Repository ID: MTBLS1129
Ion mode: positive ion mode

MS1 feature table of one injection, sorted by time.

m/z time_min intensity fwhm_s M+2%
165.046 5.74 5.1e3 34 -
625.247 5.75 3.1e3 3 -
416.337 5.75 2.1e4 3 -
445.339 5.76 4.5e3 4 -
790.556 5.76 3.4e3 15 -
512.335 5.76 3.1e3 3 -
396.297 5.77 3.9e3 2 -
374.317 5.77 1.2e4 3 -
452.275 5.77 8.4e3 3 -
126.990 5.77 5.1e3 29 -
516.305 5.80 1.1e4 9 -
61.007 5.80 7.8e3 111 -
272.936 5.80 7.4e3 3 -
578.276 5.80 6.8e3 9 -
308.615 5.81 4.3e3 10 -
258.650 5.81 3.2e3 3 -
258.278 5.81 1.1e4 3 -
304.297 5.81 1.1e4 3 -
231.907 5.82 6.0e3 11 -
255.193 5.83 1.8e4 3 -
502.292 5.83 1.3e4 4 13
482.323 5.83 6.4e3 3 -
272.933 5.83 8.0e3 13 -
256.299 5.84 6.2e3 4 -
361.272 5.84 3.9e3 10 -
229.139 5.84 3.9e3 3 -
322.294 5.84 4.2e3 3 -
277.236 5.85 5.2e3 2 -
321.262 5.85 1.2e4 3 -
265.216 5.85 5.1e3 3 -
343.246 5.86 2.1e4 3 -
511.156 5.86 1.6e4 4 -
325.197 5.86 9.5e3 3 -
302.305 5.86 1.5e4 3 -
527.132 5.86 8.5e3 4 -
606.554 5.87 3.0e3 17 -
415.351 5.88 1.1e4 3 -
478.293 5.88 5.6e3 3 -
355.205 5.88 3.5e3 3 -
337.272 5.88 3.2e3 4 -
542.321 5.91 1.2e4 3 -
604.291 5.91 7.3e3 3 -
321.623 5.91 5.0e3 3 -
271.660 5.91 4.6e3 3 -
240.099 5.91 3.8e3 3 -
442.351 5.92 9.9e3 4 -
544.339 5.92 1.1e4 3 -
291.192 5.92 6.4e3 4 -
291.646 5.92 4.4e3 3 -
125.083 5.92 3.8e3 27 -
760.581 5.94 5.9e3 58 -
218.148 5.94 4.1e3 9 -
255.945 5.95 1.1e4 6 -
282.903 5.96 4.1e3 7 -
260.638 5.96 1.5e4 3 -
526.296 5.96 8.1e3 3 16
504.308 5.96 6.6e3 4 -
225.908 5.96 3.9e3 3 -
566.274 5.96 3.7e3 2 -
526.290 5.97 8.3e3 3 -
303.647 5.98 6.3e3 3 -
568.338 5.99 2.0e4 3 -
258.623 5.99 6.7e3 2 -
460.277 5.99 4.0e3 3 -
337.273 5.99 5.0e3 4 -
516.242 5.99 4.8e3 3 -
497.198 5.99 3.5e3 4 -
524.272 5.99 3.4e3 3 -
314.304 6.00 1.2e4 3 -
457.400 6.00 9.5e3 3 -
473.197 6.00 8.8e3 4 -
760.588 6.00 5.9e3 2 -
500.272 6.00 5.7e3 3 -
590.320 6.00 3.9e3 4 -
455.187 6.00 3.3e3 5 -
479.186 6.01 4.1e3 4 -
790.552 6.01 3.1e3 4 -
188.918 6.01 1.2e4 1 -
316.054 6.01 1.1e4 2 -
318.877 6.01 1.0e4 2 -
231.904 6.01 7.0e3 7 -
319.194 6.01 6.3e3 4 -
100.110 6.01 4.9e3 1 -
273.951 6.01 4.2e3 10 -
603.289 6.02 4.4e3 3 -
643.279 6.02 4.4e3 4 -
531.327 6.02 3.7e3 3 -
308.623 6.02 3.5e3 4 -
626.277 6.02 3.3e3 4 -
459.355 6.02 2.0e4 3 -
621.282 6.02 1.9e4 3 -
566.320 6.02 1.5e4 3 -
558.294 6.02 1.4e4 2 10
520.873 6.02 1.4e4 2 -
483.247 6.02 1.2e4 3 -
330.121 6.02 1.0e4 4 -
627.294 6.02 9.1e3 3 19
703.572 6.02 6.1e3 14 -
281.648 6.02 6.1e3 2 -
330.616 6.02 5.4e3 4 -
